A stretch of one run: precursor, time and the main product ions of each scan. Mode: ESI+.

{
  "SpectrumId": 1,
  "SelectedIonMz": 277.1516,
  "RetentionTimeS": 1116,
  "mz": [262.189, 259.118, 183.122, 151.058, 140.068, 131.079, 123.078, 121.092, 121.025, 106.070, 105.054, 103.055, 93.064, 91.046],
  "intensity": [29, 80, 30, 32, 35, 29, 38, 37, 100, 35, 26, 31, 28, 63]
}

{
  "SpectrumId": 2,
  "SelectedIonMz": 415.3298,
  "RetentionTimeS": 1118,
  "mz": [413.238, 400.094, 397.300, 390.101, 379.294, 372.069, 371.179, 357.063, 340.137, 329.065, 296.108, 286.121, 253.201, 107.078],
  "intensity": [26, 24, 70, 94, 29, 100, 22, 32, 19, 82, 25, 19, 23, 37]
}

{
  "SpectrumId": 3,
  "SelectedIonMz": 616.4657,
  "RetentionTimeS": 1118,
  "mz": [614.393, 614.245, 599.433, 599.159, 585.316, 407.295, 384.099, 373.284, 341.245, 307.227, 301.113, 292.223, 291.211, 117.083],
  "intensity": [53, 45, 43, 48, 50, 49, 42, 56, 42, 45, 44, 44, 100, 90]
}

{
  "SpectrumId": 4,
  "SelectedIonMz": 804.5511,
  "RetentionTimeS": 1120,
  "mz": [804.550, 456.304, 455.283, 454.288, 429.247, 418.078, 417.174, 416.264, 415.270, 414.508, 414.271, 413.263, 391.279, 358.114],
  "intensity": [7, 3, 6, 4, 3, 4, 4, 5, 29, 2, 100, 72, 5, 6]
}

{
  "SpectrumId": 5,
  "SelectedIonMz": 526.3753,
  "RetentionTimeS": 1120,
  "mz": [474.326, 473.329, 455.320, 374.274, 373.273, 357.264, 356.266, 355.263, 337.250, 309.261, 105.068],
  "intensity": [3, 8, 3, 5, 21, 5, 26, 100, 6, 2, 2]
}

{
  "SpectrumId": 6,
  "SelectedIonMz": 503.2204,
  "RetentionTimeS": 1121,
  "mz": [500.364, 486.205, 485.212, 442.151, 397.277, 373.276, 355.259, 343.098, 342.189, 321.102, 305.224, 293.107, 292.085, 287.202],
  "intensity": [24, 25, 100, 33, 25, 50, 35, 41, 23, 44, 24, 24, 38, 31]
}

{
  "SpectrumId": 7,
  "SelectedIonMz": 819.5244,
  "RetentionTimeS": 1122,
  "mz": [518.298, 504.976, 437.340, 432.244, 431.246, 430.248, 429.238, 413.269, 392.268, 391.286, 390.124, 374.266, 305.223, 287.214],
  "intensity": [3, 3, 3, 6, 27, 70, 100, 3, 3, 3, 3, 4, 10, 5]
}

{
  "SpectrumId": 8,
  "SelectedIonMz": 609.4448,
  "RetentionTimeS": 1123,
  "mz": [307.231, 306.228, 305.224, 288.216, 287.213, 269.203, 111.115, 109.098],
  "intensity": [3, 24, 100, 11, 53, 2, 3, 10]
}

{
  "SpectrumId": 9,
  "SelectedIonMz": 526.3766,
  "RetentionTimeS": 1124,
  "mz": [474.331, 473.323, 455.312, 374.276, 373.272, 357.271, 356.266, 355.265, 337.253, 119.085, 107.081, 105.067, 101.057],
  "intensity": [3, 11, 2, 4, 18, 3, 25, 100, 4, 2, 3, 3, 2]
}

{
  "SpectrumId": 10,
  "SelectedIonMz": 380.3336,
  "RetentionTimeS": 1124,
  "mz": [380.332, 378.313, 364.301, 133.100, 126.127, 109.100, 99.095, 98.091],
  "intensity": [100, 2, 1, 1, 1, 1, 1, 12]
}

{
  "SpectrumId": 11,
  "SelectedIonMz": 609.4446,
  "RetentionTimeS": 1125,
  "mz": [307.228, 306.228, 305.226, 288.216, 287.214, 111.114, 109.098],
  "intensity": [3, 27, 100, 13, 54, 6, 20]
}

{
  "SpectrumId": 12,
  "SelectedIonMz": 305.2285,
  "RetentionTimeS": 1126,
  "mz": [305.224, 289.220, 288.216, 287.214, 109.100],
  "intensity": [34, 2, 24, 100, 3]
}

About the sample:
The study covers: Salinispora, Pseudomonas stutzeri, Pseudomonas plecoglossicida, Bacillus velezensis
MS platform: micrOTOF-Q II
Preparation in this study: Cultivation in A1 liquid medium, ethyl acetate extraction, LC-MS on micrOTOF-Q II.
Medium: A1 liquid medium
Material: culture extract
Extract: ethyl acetate
Data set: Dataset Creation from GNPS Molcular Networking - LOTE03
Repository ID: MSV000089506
